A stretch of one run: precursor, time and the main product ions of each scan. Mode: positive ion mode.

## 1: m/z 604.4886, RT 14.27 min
VERY STRONG, 50-100%	602.4558 / 604.4910
MEDIUM, 4-15%	120.0477 / 320.1347 / 322.1373 / 338.1739 / 347.2537 / 348.2467 / 362.1733 / 474.2959 / 515.2558 / 601.3428 / 601.4449 / 601.4724 / 601.5233
WEAK, 0-4%	110.9928 / 156.9861 / 159.0670 / 176.0713 / 201.0822 / 204.1012 / 213.9353 / 233.0815 / 254.9574 / 265.1210 / 279.1280 / 300.1576 / 318.1584 / 321.1377 / 323.1468 / 324.1555 / 347.1414 / 347.9734 / 433.2459 / 460.2679 / 602.5450

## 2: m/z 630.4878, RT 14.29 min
VERY STRONG, 50-100%	615.4639 / 630.4854
STRONG, 15-50%	348.1547 / 349.1659 / 350.1728 / 411.3622 / 432.2615 / 616.4773 / 627.5013 / 628.4977
MEDIUM, 4-15%	137.1378 / 167.0620 / 222.8755 / 223.0609 / 269.1277 / 275.0894 / 279.1193 / 283.0288 / 299.0685 / 319.2244 / 320.1227 / 332.1800 / 336.1680 / 337.2178 / 347.2524 / 362.1793 / 364.1992 / 365.1942 / 404.2241 / 412.3672 / 563.4626 / 582.4788 / 606.4796 / 617.4509 / 627.3022 / 628.1949

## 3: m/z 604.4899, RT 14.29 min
VERY STRONG, 50-100%	602.4517 / 604.4891
STRONG, 15-50%	601.4460
MEDIUM, 4-15%	121.0639 / 123.1185 / 141.0929 / 153.1305 / 173.1296 / 174.0949 / 190.0876 / 204.0987 / 285.2530 / 293.1418 / 301.6730 / 322.1418 / 334.1425 / 348.1535 / 348.2041 / 348.2531 / 364.3534 / 433.2633 / 446.2149 / 503.3386 / 545.3916 / 561.4324 / 566.3028 / 573.4203 / 578.4549 / 601.5376
WEAK, 0-4%	119.0871 / 176.0710 / 297.2509 / 301.1026 / 347.2607 / 357.1978 / 409.2932

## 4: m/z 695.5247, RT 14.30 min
VERY STRONG, 50-100%	695.5199
STRONG, 15-50%	375.2874 / 397.2683
MEDIUM, 4-15%	82.9457 / 87.0423 / 414.2806 / 415.2821 / 537.4843 / 677.5249 / 678.5139 / 692.4638 / 692.5399 / 692.7393 / 693.2235 / 693.4628 / 693.5378 / 693.5996
WEAK, 0-4%	159.1382 / 326.2964 / 376.2934 / 405.0492 / 420.2762 / 439.3205 / 447.2087 / 501.3824 / 514.9893 / 539.3054 / 559.4736 / 627.3447 / 633.4992 / 652.4327 / 675.5994 / 677.5755 / 692.5741 / 692.6950 / 692.9603

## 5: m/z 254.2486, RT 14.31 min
VERY STRONG, 50-100%	254.2493
STRONG, 15-50%	97.1001 / 212.2402
MEDIUM, 4-15%	82.9533 / 82.9876 / 87.0427 / 87.0639 / 111.1121 / 172.0941 / 179.0733 / 188.1155 / 194.0739 / 198.1090 / 213.2364

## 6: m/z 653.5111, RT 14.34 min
VERY STRONG, 50-100%	653.5140
WEAK, 0-4%	179.1792 / 186.1251 / 219.0174 / 233.1765 / 245.1502 / 253.1046 / 253.8472 / 276.1438 / 284.1185 / 289.1860 / 305.1836 / 307.2610 / 311.1477 / 316.2743 / 323.2856 / 372.3385 / 375.2933 / 378.3757 / 409.3891 / 467.2415 / 472.9637 / 512.4725 / 513.4475 / 532.4116 / 553.5932 / 591.6243 / 617.4700 / 632.4937 / 633.5352 / 649.9673 / 650.3835 / 650.4991 / 651.4056 / 651.4883 / 651.5322

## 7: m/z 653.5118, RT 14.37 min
VERY STRONG, 50-100%	653.5129
WEAK, 0-4%	109.0992 / 137.1091 / 158.1190 / 164.9231 / 206.1503 / 207.1317 / 227.0556 / 233.1817 / 243.1291 / 253.1317 / 270.8361 / 280.1201 / 289.2549 / 321.1769 / 329.3633 / 342.3474 / 345.2288 / 351.1774 / 387.1684 / 433.2126 / 491.8659 / 493.3968 / 517.4340 / 545.3510 / 572.5456 / 631.4705 / 633.4954 / 633.5353 / 634.5728 / 644.4135 / 650.4915 / 651.1483 / 651.3970 / 651.4410 / 651.4883

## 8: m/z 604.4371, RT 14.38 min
VERY STRONG, 50-100%	604.4332
STRONG, 15-50%	576.4399 / 577.4416 / 602.4517
MEDIUM, 4-15%	159.0612 / 175.0970 / 176.0712 / 188.0699 / 561.4163 / 563.4225 / 601.2755 / 602.5681
WEAK, 0-4%	123.0409 / 163.0730 / 187.0608 / 202.0842 / 204.0134 / 278.1567 / 302.1736 / 327.1583 / 334.8925 / 386.3586 / 403.3230 / 444.9521 / 460.2860 / 474.2964 / 498.3616 / 533.3607 / 545.4116 / 565.4341 / 590.4513 / 601.4404 / 601.4890 / 601.5312 / 602.3324 / 602.7060

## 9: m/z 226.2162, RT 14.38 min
VERY STRONG, 50-100%	226.2149
STRONG, 15-50%	117.9810 / 143.9596 / 161.9672 / 184.2033 / 184.9833
MEDIUM, 4-15%	110.1022 / 114.9542 / 116.9727 / 117.9596 / 141.0022 / 143.1197 / 153.0469 / 163.9726 / 171.9751 / 179.9736 / 180.0974 / 181.9711 / 185.9958 / 207.1785 / 211.1276

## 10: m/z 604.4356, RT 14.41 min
VERY STRONG, 50-100%	604.4337
STRONG, 15-50%	176.0695 / 576.4475 / 602.4546
MEDIUM, 4-15%	137.0560 / 160.0751 / 174.0899 / 175.0969 / 177.0937 / 188.0716 / 402.3510 / 537.5383 / 561.4273 / 562.4156 / 577.4310 / 578.4565 / 590.4620 / 602.5087
WEAK, 0-4%	138.0669 / 148.0749 / 161.0955 / 177.0737 / 186.0911 / 203.0902 / 278.1196 / 303.2333 / 308.1612 / 309.2240 / 321.1374 / 321.1730 / 322.1336 / 474.2936 / 545.4265 / 559.4370 / 601.5659 / 602.5677

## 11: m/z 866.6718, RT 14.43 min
VERY STRONG, 50-100%	866.6719
MEDIUM, 4-15%	87.0441 / 291.2168 / 502.3403 / 639.4938 / 862.5977 / 863.5159 / 863.5887 / 864.5565
WEAK, 0-4%	115.0757 / 131.0830 / 194.9926 / 202.1269 / 203.1004 / 283.2625 / 331.1988 / 331.2491 / 337.2906 / 348.7512 / 351.2194 / 404.2370 / 409.2046 / 419.7499 / 461.2253 / 477.2892 / 513.0007 / 526.2755 / 593.2809 / 686.6131 / 693.4305 / 697.4523 / 749.5393 / 785.5139 / 795.3174 / 806.5740 / 825.7628

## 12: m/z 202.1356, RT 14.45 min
VERY STRONG, 50-100%	120.0582 / 202.1379
STRONG, 15-50%	133.9705
MEDIUM, 4-15%	115.9783 / 146.1248 / 156.9901 / 160.0838 / 161.9677 / 179.9713 / 180.9884
WEAK, 0-4%	197.9903

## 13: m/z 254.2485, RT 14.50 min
VERY STRONG, 50-100%	254.2505
STRONG, 15-50%	212.2353
MEDIUM, 4-15%	83.0846 / 118.9709 / 125.1308 / 135.9684 / 156.9959 / 171.1089 / 172.0994 / 220.1378
WEAK, 0-4%	136.0757 / 173.1178 / 213.2410 / 235.1689 / 239.1028

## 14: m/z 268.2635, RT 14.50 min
VERY STRONG, 50-100%	268.2608
MEDIUM, 4-15%	111.1142 / 140.9749 / 163.1214 / 172.1008 / 184.0495 / 190.9705 / 207.1509 / 226.2446 / 227.2528 / 266.2505

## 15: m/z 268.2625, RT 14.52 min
VERY STRONG, 50-100%	268.2612
STRONG, 15-50%	226.2502
MEDIUM, 4-15%	84.0899 / 85.0649 / 111.1177 / 123.0427 / 139.1172 / 144.1639 / 153.1706 / 179.1056 / 181.1540 / 198.8643 / 208.8858 / 209.2210 / 211.0491 / 226.1490 / 227.2557
WEAK, 0-4%	186.1130

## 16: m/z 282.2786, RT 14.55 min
VERY STRONG, 50-100%	282.2760
STRONG, 15-50%	240.2706 / 241.2700
MEDIUM, 4-15%	115.0934 / 129.0582 / 137.1330 / 159.0778 / 179.1038 / 207.0658 / 222.9323 / 223.1880 / 225.2229 / 253.0611 / 264.2144 / 265.1818 / 280.2233 / 280.2587
WEAK, 0-4%	222.1562 / 223.0827 / 242.0159 / 247.0521 / 249.9065 / 259.9009

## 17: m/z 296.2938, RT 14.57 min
VERY STRONG, 50-100%	296.2972
STRONG, 15-50%	90.9771 / 254.2877
MEDIUM, 4-15%	80.9486 / 97.1001 / 119.9536 / 123.0812 / 125.1321 / 145.0954 / 165.0863 / 170.1552 / 178.9983 / 223.0778 / 226.9390 / 235.1311 / 237.1156 / 254.9823 / 255.2821 / 257.0133 / 270.0332 / 294.2799

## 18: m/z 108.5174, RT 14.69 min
VERY STRONG, 50-100%	77.9989 / 88.9594 / 96.0089 / 99.0200 / 99.9467

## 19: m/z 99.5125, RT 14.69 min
VERY STRONG, 50-100%	97.0093
STRONG, 15-50%	87.0053 / 88.0048 / 96.0099 / 98.0067

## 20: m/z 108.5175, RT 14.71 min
VERY STRONG, 50-100%	87.0043
STRONG, 15-50%	86.0055 / 95.0114 / 96.0100 / 97.0107 / 98.0142 / 101.0109 / 105.0155
MEDIUM, 4-15%	94.0079 / 95.0299 / 96.1014

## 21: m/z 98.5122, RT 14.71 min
VERY STRONG, 50-100%	87.0037 / 96.0083
STRONG, 15-50%	77.9992 / 86.9773 / 88.0061
MEDIUM, 4-15%	78.9971 / 89.0010 / 96.1283

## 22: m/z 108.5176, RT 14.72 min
VERY STRONG, 50-100%	86.0061 / 87.0050 / 96.0089 / 98.0141
STRONG, 15-50%	94.0122 / 95.0121
MEDIUM, 4-15%	79.9357 / 85.0109 / 87.0559 / 89.9389 / 97.0125 / 97.8920 / 98.9315 / 99.0119 / 99.9482 / 104.0170 / 105.0190

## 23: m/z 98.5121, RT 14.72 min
VERY STRONG, 50-100%	87.0044 / 96.0090 / 97.0089
STRONG, 15-50%	88.0040
MEDIUM, 4-15%	78.9978 / 82.9972 / 86.0038 / 89.0027 / 96.9174
WEAK, 0-4%	90.9504 / 96.1329

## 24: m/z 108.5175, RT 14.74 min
VERY STRONG, 50-100%	87.0047 / 98.0138
STRONG, 15-50%	86.0054 / 95.0137 / 96.0077 / 97.9946 / 105.0158 / 106.0159
MEDIUM, 4-15%	77.9988 / 86.9625 / 88.0034 / 90.1232 / 90.9019 / 94.9692 / 95.0397 / 97.0099 / 101.9573 / 106.9625

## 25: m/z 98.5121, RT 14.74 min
VERY STRONG, 50-100%	87.0042 / 96.0091
STRONG, 15-50%	86.0067 / 97.0097
MEDIUM, 4-15%	77.9995 / 79.0012 / 88.0075
WEAK, 0-4%	89.9504 / 93.0019

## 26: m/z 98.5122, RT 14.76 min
VERY STRONG, 50-100%	87.0038 / 96.0088
STRONG, 15-50%	97.0103
MEDIUM, 4-15%	77.9989 / 88.0061
WEAK, 0-4%	74.9387 / 78.9987 / 87.0701 / 87.9855 / 88.0236 / 90.9440 / 95.0184 / 95.0516 / 96.1295

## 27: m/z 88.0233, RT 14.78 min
VERY STRONG, 50-100%	86.0065

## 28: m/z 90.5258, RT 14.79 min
VERY STRONG, 50-100%	87.0045
STRONG, 15-50%	88.0048 / 88.0240
WEAK, 0-4%	77.9991 / 79.0188 / 82.8938

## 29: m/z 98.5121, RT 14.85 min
VERY STRONG, 50-100%	87.0043 / 96.0093
MEDIUM, 4-15%	77.9991 / 86.0058 / 90.9477 / 95.0129
WEAK, 0-4%	88.0046

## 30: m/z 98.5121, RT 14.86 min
VERY STRONG, 50-100%	87.0043 / 96.0096
MEDIUM, 4-15%	77.9985 / 86.0054 / 90.9506 / 95.0121 / 97.0114
WEAK, 0-4%	88.0066

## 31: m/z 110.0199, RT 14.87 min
VERY STRONG, 50-100%	87.0042 / 96.0096
STRONG, 15-50%	99.0129
MEDIUM, 4-15%	77.9989 / 86.0067 / 95.0116 / 98.0143 / 99.9482 / 105.0142
WEAK, 0-4%	90.9474

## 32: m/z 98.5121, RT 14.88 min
VERY STRONG, 50-100%	87.0042 / 96.0095
MEDIUM, 4-15%	77.9978 / 86.0073 / 95.0097
WEAK, 0-4%	97.0091

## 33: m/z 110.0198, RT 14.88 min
VERY STRONG, 50-100%	87.0042 / 96.0095
STRONG, 15-50%	99.0133
MEDIUM, 4-15%	77.9987 / 86.0077 / 95.0126 / 98.0148 / 105.0144
WEAK, 0-4%	77.0010 / 88.0041 / 90.9468 / 97.0108 / 99.9480 / 108.0192

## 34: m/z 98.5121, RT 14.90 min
VERY STRONG, 50-100%	87.0042 / 96.0090
MEDIUM, 4-15%	86.0078 / 90.9481 / 95.0119 / 97.0108
WEAK, 0-4%	77.9987

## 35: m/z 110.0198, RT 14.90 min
VERY STRONG, 50-100%	87.0045 / 96.0094
STRONG, 15-50%	99.0134
MEDIUM, 4-15%	77.9992 / 86.0068 / 95.0113 / 98.0146 / 105.0142
WEAK, 0-4%	90.9478 / 99.9480

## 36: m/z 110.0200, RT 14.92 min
VERY STRONG, 50-100%	87.0042 / 96.0095
STRONG, 15-50%	99.0133
MEDIUM, 4-15%	77.9989 / 86.0071 / 95.0118 / 98.0151 / 105.0134
WEAK, 0-4%	90.9480 / 99.9483 / 108.0181

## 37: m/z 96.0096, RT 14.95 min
VERY STRONG, 50-100%	87.0048 / 96.0098
STRONG, 15-50%	86.0055 / 90.9468
MEDIUM, 4-15%	77.9997 / 83.0385 / 88.9531 / 89.9389
WEAK, 0-4%	82.9986 / 94.0648

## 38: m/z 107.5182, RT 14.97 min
VERY STRONG, 50-100%	86.0068 / 87.0046 / 96.0090
STRONG, 15-50%	95.0124 / 99.9473 / 105.0144
MEDIUM, 4-15%	77.0017 / 78.0005 / 88.9499 / 90.9047 / 90.9505 / 99.0133
WEAK, 0-4%	81.9960 / 88.9964 / 89.9364 / 89.9603 / 93.9580 / 95.0432 / 97.9512 / 98.0171 / 102.0690 / 104.9084 / 106.0162

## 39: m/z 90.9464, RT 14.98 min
VERY STRONG, 50-100%	87.0047
MEDIUM, 4-15%	77.9989 / 90.9486
WEAK, 0-4%	88.0065 / 88.0229

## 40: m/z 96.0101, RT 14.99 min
VERY STRONG, 50-100%	87.0048 / 96.0101
STRONG, 15-50%	86.0075
MEDIUM, 4-15%	77.9997 / 90.9469
WEAK, 0-4%	77.0017

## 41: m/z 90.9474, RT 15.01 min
VERY STRONG, 50-100%	87.0043
STRONG, 15-50%	90.9480
MEDIUM, 4-15%	77.9992
WEAK, 0-4%	88.0062 / 88.0231

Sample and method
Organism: Mus musculus
MS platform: maXis
Preparation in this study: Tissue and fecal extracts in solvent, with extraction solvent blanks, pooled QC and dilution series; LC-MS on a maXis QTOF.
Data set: CalTech murine model autism study
Keywords: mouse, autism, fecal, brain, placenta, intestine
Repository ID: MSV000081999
